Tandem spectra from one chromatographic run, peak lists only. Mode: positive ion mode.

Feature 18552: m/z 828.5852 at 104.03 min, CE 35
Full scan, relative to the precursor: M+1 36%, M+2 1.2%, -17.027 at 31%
495.264 : 31 / 495.971 : 40 / 496.901 : 81 / 521.458 : 59 / 522.507 : 88 /
523.697 : 29 / 524.549 : 42 / 547.388 : 22 / 549.459 : 27 / 550.703 : 75 /
551.671 : 31 / 572.175 : 28 / 578.465 : 21 / 599.568 : 72 / 600.593 : 22 /
631.555 : 19 / 769.302 : 24 / 778.655 : 39 / 784.932 : 23 / 792.287 : 34 /
809.560 : 100 / 810.604 : 77

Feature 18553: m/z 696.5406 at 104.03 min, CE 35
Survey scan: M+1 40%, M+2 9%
267.283 : 16 / 295.154 : 14 / 433.292 : 16 / 455.687 : 18 / 485.337 : 15 /
489.400 : 15 / 491.494 : 25 / 515.501 : 37 / 519.561 : 14 / 529.380 : 84 /
537.499 : 14 / 545.484 : 14 / 547.381 : 33 / 571.500 : 13 / 611.598 : 100 /
613.643 : 24 / 629.555 : 93 / 646.785 : 12 / 647.537 : 63 / 661.158 : 22 /
664.617 : 14 / 678.557 : 50

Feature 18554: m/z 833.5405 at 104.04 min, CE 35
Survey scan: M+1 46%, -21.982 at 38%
335.387 : 6 / 521.399 : 89 / 522.388 : 4 / 537.013 : 4 / 553.441 : 100 /
554.423 : 7 / 671.467 : 5 / 814.909 : 4

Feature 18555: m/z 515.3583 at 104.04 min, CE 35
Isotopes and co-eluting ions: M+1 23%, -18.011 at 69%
174.987 : 9 / 230.988 : 28 / 397.356 : 16 / 415.340 : 19 / 441.415 : 19 /
497.359 : 100

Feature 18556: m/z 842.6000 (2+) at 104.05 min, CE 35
269.170 : 5 / 277.213 : 36 / 337.233 : 18 / 351.339 : 11 / 369.338 : 7 /
467.423 : 6 / 529.584 : 10 / 531.259 : 12 / 557.340 : 6 / 559.573 : 19 /
585.481 : 8 / 603.126 : 5 / 613.522 : 49 / 625.586 : 7 / 630.768 : 21 /
631.534 : 100 / 667.763 : 7 / 670.613 : 10 / 775.441 : 13 / 793.500 : 13 /
810.544 : 18 / 1110.858 : 6

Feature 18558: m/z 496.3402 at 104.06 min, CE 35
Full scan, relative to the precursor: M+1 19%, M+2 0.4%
184.084 : 80 / 478.410 : 100

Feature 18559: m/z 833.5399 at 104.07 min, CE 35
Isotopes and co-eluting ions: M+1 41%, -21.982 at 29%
335.282 : 8 / 521.420 : 74 / 522.520 : 4 / 553.417 : 100 / 554.453 : 5 /
671.592 : 3 / 745.568 : 3 / 815.385 : 3

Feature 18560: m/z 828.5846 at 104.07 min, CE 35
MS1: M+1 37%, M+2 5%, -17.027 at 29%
275.014 : 30 / 481.183 : 28 / 493.487 : 59 / 495.462 : 29 / 497.563 : 29 /
522.642 : 100 / 545.670 : 33 / 547.408 : 30 / 550.241 : 42 / 561.168 : 28 /
571.598 : 32 / 606.632 : 30 / 645.697 : 28 / 683.168 : 30 / 685.663 : 30 /
730.872 : 22 / 769.615 : 32 / 778.503 : 96 / 792.701 : 31 / 797.643 : 30 /
809.535 : 98 / 810.373 : 78

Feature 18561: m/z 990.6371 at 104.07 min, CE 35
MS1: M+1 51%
313.017 : 27 / 441.522 : 21 / 490.432 : 28 / 615.598 : 89 / 616.725 : 100 /
646.812 : 26 / 711.415 : 24 / 719.661 : 26 / 726.826 : 25 / 733.451 : 24 /
760.965 : 40 / 810.566 : 35 / 843.627 : 36 / 873.777 : 21 / 887.209 : 23 /
898.742 : 22 / 899.385 : 29 / 923.672 : 23 / 930.972 : 27 / 944.769 : 42 /
946.836 : 23 / 973.122 : 52

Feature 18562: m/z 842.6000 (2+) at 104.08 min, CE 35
276.952 : 17 / 293.075 : 9 / 319.396 : 9 / 351.345 : 9 / 497.378 : 8 /
531.202 : 11 / 559.384 : 43 / 560.356 : 10 / 571.572 : 9 / 585.555 : 38 /
586.725 : 10 / 599.604 : 8 / 612.822 : 9 / 613.557 : 27 / 614.980 : 7 /
630.834 : 20 / 631.508 : 100 / 670.366 : 10 / 793.253 : 20 / 805.878 : 9 /
823.688 : 11 / 824.845 : 18

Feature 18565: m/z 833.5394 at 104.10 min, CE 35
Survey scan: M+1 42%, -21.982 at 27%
335.359 : 5 / 521.379 : 51 / 553.394 : 100 / 554.372 : 5 / 671.430 : 3

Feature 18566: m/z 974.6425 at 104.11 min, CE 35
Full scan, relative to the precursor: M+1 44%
405.453 : 18 / 519.219 : 30 / 521.645 : 24 / 523.727 : 17 / 533.605 : 9 /
572.236 : 41 / 616.680 : 23 / 642.675 : 99 / 649.475 : 17 / 655.785 : 39 /
661.298 : 15 / 683.691 : 69 / 695.460 : 100 / 697.600 : 83 / 717.463 : 30 /
769.803 : 8 / 815.721 : 24 / 831.612 : 12 / 861.295 : 9 / 876.961 : 45 /
889.472 : 19 / 937.552 : 45

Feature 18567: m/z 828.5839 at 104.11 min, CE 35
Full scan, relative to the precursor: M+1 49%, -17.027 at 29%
494.530 : 26 / 495.300 : 90 / 496.425 : 61 / 519.304 : 23 / 521.454 : 87 /
522.548 : 20 / 523.334 : 31 / 524.558 : 38 / 533.512 : 20 / 550.609 : 20 /
571.608 : 22 / 575.571 : 21 / 578.470 : 28 / 599.533 : 30 / 637.628 : 23 /
666.399 : 20 / 742.936 : 32 / 769.826 : 24 / 778.573 : 100 / 796.356 : 34 /
809.705 : 42 / 810.670 : 38

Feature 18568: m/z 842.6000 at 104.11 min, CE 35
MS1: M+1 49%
277.136 : 19 / 531.544 : 18 / 548.143 : 12 / 550.586 : 10 / 557.811 : 10 /
559.457 : 43 / 585.556 : 46 / 587.420 : 20 / 599.738 : 18 / 613.442 : 44 /
614.661 : 18 / 615.636 : 11 / 631.530 : 100 / 641.543 : 11 / 642.644 : 13 /
669.805 : 21 / 670.575 : 11 / 680.488 : 9 / 739.500 : 11 / 742.672 : 9 /
792.801 : 9 / 823.882 : 26

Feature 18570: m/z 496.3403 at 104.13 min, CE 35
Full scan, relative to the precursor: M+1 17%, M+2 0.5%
184.094 : 88 / 478.402 : 100 / 479.292 : 4

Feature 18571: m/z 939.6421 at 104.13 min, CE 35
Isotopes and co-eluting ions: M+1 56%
337.286 : 67 / 451.246 : 24 / 527.420 : 36 / 551.366 : 64 / 577.592 : 37 /
580.790 : 63 / 595.564 : 31 / 623.254 : 52 / 627.332 : 29 / 657.346 : 53 /
663.693 : 44 / 669.595 : 34 / 674.537 : 36 / 707.522 : 30 / 765.567 : 34 /
777.748 : 74 / 807.557 : 65 / 821.666 : 25 / 889.145 : 30 / 890.562 : 63 /
894.491 : 46 / 921.705 : 100

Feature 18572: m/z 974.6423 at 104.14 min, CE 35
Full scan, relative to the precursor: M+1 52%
459.268 : 8 / 601.594 : 10 / 659.329 : 13 / 660.824 : 32 / 662.792 : 16 /
683.675 : 41 / 695.484 : 100 / 697.071 : 26 / 697.874 : 8 / 716.372 : 17 /
717.428 : 31 / 718.389 : 29 / 756.608 : 13 / 770.610 : 10 / 813.536 : 20 /
844.805 : 19 / 848.521 : 31 / 854.221 : 10 / 869.076 : 9 / 874.463 : 19 /
928.567 : 12 / 956.415 : 31

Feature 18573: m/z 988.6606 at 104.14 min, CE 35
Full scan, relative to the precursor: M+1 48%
301.308 : 7 / 517.565 : 11 / 597.310 : 17 / 613.275 : 13 / 614.516 : 18 /
615.576 : 100 / 675.506 : 7 / 691.528 : 11 / 692.709 : 7 / 703.035 : 9 /
732.537 : 7 / 759.567 : 36 / 787.341 : 12 / 805.427 : 13 / 825.615 : 18 /
832.768 : 9 / 862.483 : 9 / 876.953 : 23 / 934.755 : 9 / 938.257 : 7 /
956.975 : 14 / 970.382 : 14

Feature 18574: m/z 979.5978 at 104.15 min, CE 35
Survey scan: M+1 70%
521.368 : 5 / 683.457 : 100 / 684.424 : 5 / 699.444 : 42 / 817.607 : 12

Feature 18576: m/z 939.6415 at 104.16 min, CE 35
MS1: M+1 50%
505.737 : 77 / 575.482 : 20 / 591.741 : 26 / 594.722 : 21 / 607.580 : 26 /
615.693 : 100 / 632.313 : 19 / 656.561 : 56 / 657.769 : 48 / 683.385 : 20 /
723.570 : 65 / 735.543 : 27 / 750.794 : 25 / 758.053 : 26 / 777.479 : 59 /
791.652 : 35 / 848.244 : 86 / 879.372 : 32 / 881.524 : 33 / 895.931 : 38 /
921.344 : 73 / 921.970 : 22

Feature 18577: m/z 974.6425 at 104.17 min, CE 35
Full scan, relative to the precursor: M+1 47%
515.374 : 11 / 516.676 : 23 / 521.312 : 13 / 554.814 : 11 / 630.742 : 16 /
660.004 : 13 / 681.672 : 13 / 683.355 : 53 / 684.070 : 13 / 695.490 : 100 /
697.279 : 42 / 716.816 : 10 / 717.656 : 29 / 718.410 : 12 / 856.242 : 14 /
868.229 : 11 / 873.614 : 15 / 874.484 : 10 / 916.304 : 11 / 928.733 : 15 /
956.507 : 32 / 957.307 : 17

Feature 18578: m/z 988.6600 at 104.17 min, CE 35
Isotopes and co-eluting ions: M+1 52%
473.489 : 8 / 492.115 : 25 / 555.533 : 12 / 597.638 : 20 / 614.610 : 35 /
615.624 : 100 / 688.087 : 6 / 699.545 : 6 / 701.965 : 6 / 723.591 : 16 /
731.479 : 11 / 741.276 : 17 / 757.381 : 14 / 759.372 : 14 / 760.641 : 7 /
858.807 : 24 / 876.721 : 9 / 928.906 : 12 / 951.556 : 14 / 970.584 : 35 /
971.259 : 9 / 972.804 : 8

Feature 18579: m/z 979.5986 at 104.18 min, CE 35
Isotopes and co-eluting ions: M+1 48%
521.451 : 4 / 683.425 : 100 / 684.401 : 6 / 699.506 : 44 / 700.524 : 4 /
817.568 : 8

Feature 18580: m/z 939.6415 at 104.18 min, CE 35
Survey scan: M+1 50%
335.205 : 11 / 337.348 : 15 / 429.395 : 14 / 507.709 : 52 / 527.484 : 15 /
565.417 : 17 / 583.170 : 23 / 628.733 : 20 / 655.255 : 16 / 657.507 : 100 /
658.983 : 30 / 684.586 : 12 / 712.648 : 16 / 714.274 : 14 / 724.939 : 40 /
729.654 : 15 / 765.569 : 31 / 807.649 : 14 / 832.851 : 15 / 882.087 : 29 /
891.442 : 40 / 923.003 : 12

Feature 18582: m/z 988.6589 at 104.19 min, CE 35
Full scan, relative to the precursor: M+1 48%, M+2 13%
351.985 : 20 / 439.205 : 15 / 505.259 : 10 / 531.707 : 15 / 559.062 : 14 /
614.827 : 27 / 615.567 : 100 / 630.189 : 10 / 660.556 : 13 / 729.404 : 13 /
732.590 : 12 / 759.506 : 14 / 777.403 : 11 / 796.143 : 12 / 825.808 : 10 /
831.494 : 20 / 875.333 : 17 / 876.709 : 38 / 902.879 : 10 / 929.639 : 10 /
939.104 : 25 / 970.256 : 14

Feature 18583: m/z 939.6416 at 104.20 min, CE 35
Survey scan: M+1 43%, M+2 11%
283.318 : 33 / 375.249 : 19 / 417.226 : 40 / 535.849 : 23 / 577.806 : 51 /
592.654 : 20 / 615.239 : 65 / 615.844 : 31 / 643.534 : 41 / 655.305 : 19 /
656.667 : 32 / 657.727 : 100 / 659.714 : 27 / 681.050 : 24 / 746.123 : 69 /
777.621 : 55 / 795.853 : 22 / 838.421 : 24 / 839.653 : 35 / 865.596 : 46 /
904.413 : 26 / 921.594 : 37

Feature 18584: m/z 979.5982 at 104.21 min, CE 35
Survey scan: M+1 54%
521.463 : 6 / 537.354 : 4 / 683.470 : 100 / 684.421 : 5 / 699.422 : 45 /
817.701 : 10

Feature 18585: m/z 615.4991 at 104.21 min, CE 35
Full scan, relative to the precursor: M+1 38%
311.210 : 4 / 327.258 : 5 / 339.235 : 3 / 371.449 : 3 / 389.398 : 3 /
405.256 : 4 / 457.384 : 3 / 471.702 : 6 / 475.479 : 3 / 489.341 : 4 /
499.519 : 6 / 503.572 : 11 / 505.482 : 19 / 517.561 : 10 / 523.617 : 31 /
531.556 : 8 / 541.600 : 14 / 545.449 : 4 / 557.677 : 5 / 559.491 : 8 /
579.614 : 4 / 597.608 : 100

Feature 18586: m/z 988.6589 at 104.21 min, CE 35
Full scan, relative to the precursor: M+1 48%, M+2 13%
387.359 : 3 / 479.274 : 6 / 597.226 : 7 / 613.557 : 4 / 615.651 : 100 /
616.509 : 40 / 619.003 : 6 / 629.798 : 4 / 633.796 : 6 / 657.350 : 3 /
689.023 : 4 / 723.447 : 8 / 724.528 : 7 / 741.240 : 5 / 742.578 : 6 /
759.349 : 6 / 760.588 : 5 / 870.747 : 4 / 876.502 : 4 / 877.767 : 5 /
894.592 : 4 / 921.348 : 7

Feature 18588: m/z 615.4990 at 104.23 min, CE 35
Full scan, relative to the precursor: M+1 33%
371.387 : 3 / 411.449 : 5 / 419.348 : 4 / 421.512 : 3 / 425.499 : 4 /
449.551 : 4 / 475.494 : 4 / 485.462 : 3 / 489.420 : 5 / 491.506 : 3 /
499.480 : 4 / 503.461 : 11 / 505.483 : 16 / 517.512 : 12 / 523.541 : 43 /
531.444 : 8 / 541.566 : 11 / 545.634 : 11 / 559.639 : 9 / 561.417 : 4 /
579.649 : 5 / 597.536 : 100

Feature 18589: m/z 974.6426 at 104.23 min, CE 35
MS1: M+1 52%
417.172 : 5 / 517.352 : 17 / 533.386 : 7 / 563.211 : 5 / 645.630 : 6 /
681.485 : 31 / 683.480 : 83 / 695.438 : 100 / 696.354 : 8 / 697.447 : 20 /
715.567 : 9 / 812.438 : 8 / 813.455 : 21 / 814.738 : 5 / 857.285 : 6 /
862.523 : 13 / 875.406 : 8 / 901.513 : 6 / 926.087 : 8 / 926.861 : 10 /
941.747 : 8 / 957.594 : 18

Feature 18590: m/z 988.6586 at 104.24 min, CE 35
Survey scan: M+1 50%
352.429 : 5 / 463.344 : 4 / 484.975 : 4 / 598.865 : 7 / 604.972 : 10 /
615.598 : 100 / 616.655 : 30 / 723.426 : 15 / 724.520 : 4 / 732.113 : 6 /
733.361 : 6 / 741.627 : 4 / 759.510 : 29 / 859.900 : 11 / 871.740 : 5 /
889.797 : 6 / 903.996 : 8 / 905.401 : 13 / 938.172 : 6 / 940.124 : 5 /
954.205 : 9 / 971.078 : 5

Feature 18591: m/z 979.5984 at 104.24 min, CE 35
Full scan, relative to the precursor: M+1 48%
521.385 : 6 / 522.449 : 3 / 537.434 : 5 / 683.464 : 100 / 684.476 : 39 /
699.462 : 39 / 700.527 : 17 / 817.613 : 10 / 818.644 : 6

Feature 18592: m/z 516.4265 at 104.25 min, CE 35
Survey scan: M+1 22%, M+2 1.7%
163.145 : 4 / 181.112 : 9 / 268.984 : 100 / 286.831 : 3 / 327.343 : 6 /
467.000 : 4 / 484.251 : 7 / 484.977 : 76

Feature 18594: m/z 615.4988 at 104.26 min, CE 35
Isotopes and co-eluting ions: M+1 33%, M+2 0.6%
199.159 : 4 / 411.366 : 5 / 485.525 : 3 / 489.361 : 8 / 491.358 : 4 /
499.534 : 5 / 503.518 : 9 / 505.535 : 10 / 517.558 : 12 / 523.555 : 38 /
531.377 : 11 / 541.481 : 12 / 545.520 : 10 / 557.658 : 5 / 559.725 : 4 /
561.564 : 3 / 579.604 : 8 / 597.519 : 100

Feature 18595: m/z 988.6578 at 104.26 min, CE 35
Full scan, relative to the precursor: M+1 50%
513.615 : 6 / 521.174 : 4 / 597.590 : 15 / 615.538 : 100 / 616.476 : 34 /
710.363 : 4 / 723.918 : 4 / 724.723 : 4 / 746.711 : 5 / 759.483 : 11 /
760.661 : 8 / 777.316 : 4 / 801.696 : 4 / 833.417 : 8 / 886.872 : 5 /
915.398 : 5 / 917.500 : 9 / 928.281 : 7 / 940.827 : 4 / 953.774 : 12 /
957.460 : 4 / 971.701 : 12

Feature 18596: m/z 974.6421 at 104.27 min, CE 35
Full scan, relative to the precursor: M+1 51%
514.532 : 10 / 521.506 : 24 / 533.443 : 26 / 586.501 : 10 / 601.558 : 20 /
641.666 : 10 / 661.484 : 30 / 681.563 : 36 / 683.446 : 100 / 695.461 : 79 /
696.776 : 19 / 697.574 : 28 / 718.761 : 21 / 775.592 : 14 / 805.214 : 15 /
813.402 : 10 / 875.539 : 14 / 883.687 : 11 / 885.234 : 14 / 890.990 : 14 /
910.835 : 14 / 957.530 : 24

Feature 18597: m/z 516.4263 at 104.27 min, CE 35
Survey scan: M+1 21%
163.076 : 5 / 181.125 : 7 / 269.079 : 100 / 327.338 : 5 / 484.317 : 8 /
485.069 : 63

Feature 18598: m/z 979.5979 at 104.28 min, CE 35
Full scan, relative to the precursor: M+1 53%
521.444 : 6 / 683.471 : 100 / 684.474 : 40 / 699.471 : 42 / 700.426 : 12 /
817.588 : 9 / 818.604 : 6

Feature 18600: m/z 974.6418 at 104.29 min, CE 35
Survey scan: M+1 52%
287.287 : 10 / 517.358 : 15 / 663.660 : 11 / 681.589 : 47 / 683.542 : 100 /
689.546 : 7 / 695.528 : 58 / 696.620 : 8 / 697.791 : 12 / 719.357 : 15 /
730.663 : 17 / 810.414 : 14 / 813.676 : 21 / 817.581 : 16 / 853.785 : 7 /
875.492 : 6 / 919.440 : 19 / 929.690 : 16 / 931.555 : 6 / 939.729 : 8 /
956.588 : 9 / 957.765 : 23

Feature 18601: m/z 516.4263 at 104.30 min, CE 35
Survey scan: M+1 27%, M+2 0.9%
163.110 : 3 / 181.040 : 7 / 268.997 : 100 / 327.234 : 5 / 466.519 : 4 /
484.861 : 74

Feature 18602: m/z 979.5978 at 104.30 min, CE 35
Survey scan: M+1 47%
521.389 : 6 / 537.520 : 3 / 683.494 : 100 / 684.461 : 46 / 699.473 : 39 /
700.480 : 20 / 817.575 : 11 / 818.724 : 8

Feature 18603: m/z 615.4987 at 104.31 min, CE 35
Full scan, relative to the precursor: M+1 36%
385.304 : 4 / 411.420 : 4 / 425.420 : 4 / 463.412 : 4 / 489.552 : 7 /
499.420 : 5 / 503.471 : 11 / 504.570 : 5 / 505.513 : 10 / 506.503 : 5 /
517.499 : 14 / 523.492 : 41 / 524.516 : 17 / 531.557 : 11 / 541.569 : 16 /
542.544 : 7 / 545.459 : 7 / 546.493 : 4 / 559.554 : 7 / 579.495 : 7 /
597.546 : 100 / 598.633 : 40

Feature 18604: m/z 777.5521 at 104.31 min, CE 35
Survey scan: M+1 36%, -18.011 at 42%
615.547 : 100 / 705.672 : 3 / 723.670 : 5 / 741.584 : 8 / 759.472 : 7

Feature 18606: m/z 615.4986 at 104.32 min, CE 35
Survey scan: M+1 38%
301.367 : 6 / 397.296 : 4 / 411.415 : 5 / 485.376 : 6 / 489.493 : 7 /
503.493 : 12 / 505.532 : 15 / 506.505 : 6 / 517.540 : 15 / 518.502 : 5 /
523.490 : 45 / 524.569 : 24 / 531.492 : 14 / 532.615 : 6 / 541.539 : 19 /
542.594 : 5 / 545.523 : 7 / 559.509 : 11 / 579.528 : 5 / 597.005 : 9 /
597.615 : 100 / 598.590 : 43

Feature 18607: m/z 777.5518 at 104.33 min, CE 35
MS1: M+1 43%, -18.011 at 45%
613.573 : 4 / 615.555 : 100 / 705.669 : 5 / 723.590 : 5 / 741.524 : 10 /
759.601 : 7

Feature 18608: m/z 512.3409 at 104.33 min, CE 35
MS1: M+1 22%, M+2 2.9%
296.197 : 52 / 314.178 : 4 / 324.208 : 100 / 342.258 : 3 / 494.281 : 14

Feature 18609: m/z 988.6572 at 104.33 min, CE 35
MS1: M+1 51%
583.281 : 11 / 597.542 : 10 / 599.321 : 20 / 604.587 : 13 / 615.691 : 84 /
616.606 : 100 / 617.609 : 36 / 628.706 : 9 / 683.967 : 10 / 707.667 : 11 /
711.702 : 15 / 724.709 : 12 / 742.438 : 11 / 743.471 : 16 / 760.706 : 45 /
778.741 : 32 / 868.449 : 16 / 940.801 : 23 / 944.514 : 12 / 955.654 : 9 /
971.745 : 47 / 972.889 : 11

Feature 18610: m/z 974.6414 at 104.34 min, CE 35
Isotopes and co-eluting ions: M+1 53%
522.303 : 14 / 534.549 : 12 / 539.546 : 19 / 553.445 : 12 / 623.282 : 12 /
645.871 : 18 / 677.811 : 12 / 683.570 : 41 / 684.344 : 39 / 695.329 : 35 /
696.808 : 36 / 697.626 : 59 / 698.371 : 13 / 699.413 : 12 / 800.622 : 21 /
814.462 : 41 / 815.670 : 100 / 835.931 : 15 / 839.521 : 17 / 860.887 : 23 /
930.591 : 11 / 940.727 : 13

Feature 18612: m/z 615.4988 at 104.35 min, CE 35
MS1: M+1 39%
421.391 : 4 / 425.385 : 5 / 449.292 : 4 / 489.476 : 7 / 503.429 : 11 /
504.536 : 5 / 505.532 : 10 / 506.557 : 5 / 517.518 : 13 / 518.544 : 5 /
523.543 : 39 / 524.527 : 17 / 531.523 : 12 / 532.500 : 4 / 541.447 : 16 /
542.435 : 6 / 545.548 : 9 / 557.575 : 5 / 559.529 : 7 / 579.506 : 4 /
597.516 : 100 / 598.572 : 40

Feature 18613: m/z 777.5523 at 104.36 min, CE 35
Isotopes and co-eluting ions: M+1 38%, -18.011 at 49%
615.591 : 100 / 705.591 : 4 / 723.662 : 9 / 741.526 : 7 / 759.675 : 6

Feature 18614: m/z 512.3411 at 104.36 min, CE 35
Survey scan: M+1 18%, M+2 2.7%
296.167 : 46 / 324.319 : 100 / 342.167 : 6 / 494.293 : 15

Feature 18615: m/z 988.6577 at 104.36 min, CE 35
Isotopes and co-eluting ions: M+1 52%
313.745 : 62 / 448.238 : 33 / 454.144 : 53 / 454.804 : 35 / 496.588 : 88 /
569.625 : 72 / 598.589 : 62 / 615.964 : 88 / 616.575 : 100 / 617.586 : 77 /
642.619 : 22 / 648.573 : 27 / 677.221 : 29 / 709.849 : 28 / 724.536 : 58 /
729.411 : 32 / 761.659 : 37 / 785.524 : 52 / 812.266 : 30 / 857.857 : 47 /
894.336 : 20 / 937.099 : 61

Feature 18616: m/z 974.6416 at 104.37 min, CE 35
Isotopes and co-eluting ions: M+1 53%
521.460 : 75 / 652.333 : 21 / 664.548 : 12 / 681.769 : 33 / 682.518 : 20 /
683.878 : 24 / 695.013 : 39 / 697.597 : 25 / 698.488 : 43 / 730.659 : 15 /
778.619 : 100 / 831.669 : 24 / 940.397 : 42 / 958.478 : 15

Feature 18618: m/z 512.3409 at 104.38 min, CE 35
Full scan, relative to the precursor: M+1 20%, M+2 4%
296.209 : 36 / 324.294 : 100 / 342.311 : 5 / 494.235 : 15

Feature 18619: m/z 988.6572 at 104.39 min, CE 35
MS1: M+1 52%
463.208 : 20 / 496.789 : 19 / 504.687 : 16 / 524.337 : 26 / 541.554 : 19 /
549.502 : 20 / 598.745 : 35 / 615.363 : 21 / 616.521 : 100 / 617.486 : 22 /
683.670 : 59 / 685.597 : 16 / 820.019 : 18 / 846.349 : 24 / 861.720 : 19 /
871.989 : 49 / 878.011 : 18 / 908.608 : 17 / 914.036 : 61 / 922.642 : 39 /
940.582 : 59 / 971.583 : 27

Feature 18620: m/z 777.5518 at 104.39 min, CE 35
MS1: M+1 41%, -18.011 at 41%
614.659 : 4 / 615.574 : 36 / 616.548 : 100 / 706.486 : 4 / 724.488 : 10 /
742.485 : 16 / 759.485 : 6 / 760.652 : 12

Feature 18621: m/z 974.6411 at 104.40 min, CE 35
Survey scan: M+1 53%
535.445 : 19 / 582.248 : 14 / 600.846 : 18 / 605.334 : 33 / 635.539 : 12 /
641.480 : 15 / 675.743 : 19 / 680.392 : 20 / 681.510 : 34 / 682.588 : 64 /
684.077 : 100 / 695.331 : 26 / 696.290 : 37 / 697.567 : 46 / 767.251 : 17 /
784.074 : 49 / 813.644 : 26 / 814.825 : 18 / 913.580 : 12 / 927.737 : 21 /
945.891 : 27 / 957.583 : 15

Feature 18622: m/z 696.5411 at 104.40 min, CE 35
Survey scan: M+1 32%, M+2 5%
277.256 : 11 / 351.251 : 8 / 353.324 : 17 / 489.371 : 19 / 491.317 : 9 /
507.316 : 8 / 511.397 : 8 / 529.493 : 52 / 531.526 : 11 / 547.645 : 9 /
551.568 : 7 / 571.591 : 16 / 611.525 : 61 / 613.598 : 23 / 628.313 : 14 /
629.491 : 100 / 646.161 : 10 / 647.490 : 50 / 660.527 : 20 / 664.480 : 17 /
665.446 : 25 / 678.375 : 21

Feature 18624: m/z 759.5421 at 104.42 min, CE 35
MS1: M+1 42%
259.180 : 6 / 337.327 : 10 / 341.189 : 7 / 369.238 : 19 / 443.312 : 21 /
445.528 : 5 / 461.299 : 14 / 497.257 : 10 / 505.561 : 5 / 557.643 : 5 /
586.021 : 5 / 594.723 : 10 / 613.831 : 7 / 639.460 : 8 / 675.364 : 11 /
681.654 : 18 / 685.518 : 10 / 687.832 : 5 / 693.466 : 13 / 705.709 : 67 /
723.584 : 52 / 741.573 : 100

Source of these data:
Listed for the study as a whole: food metagenome, blank sample
MS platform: LTQ-FT (Thermo Fisher Scientific)
Sample: food: Bread; organism: food metagenome
Study: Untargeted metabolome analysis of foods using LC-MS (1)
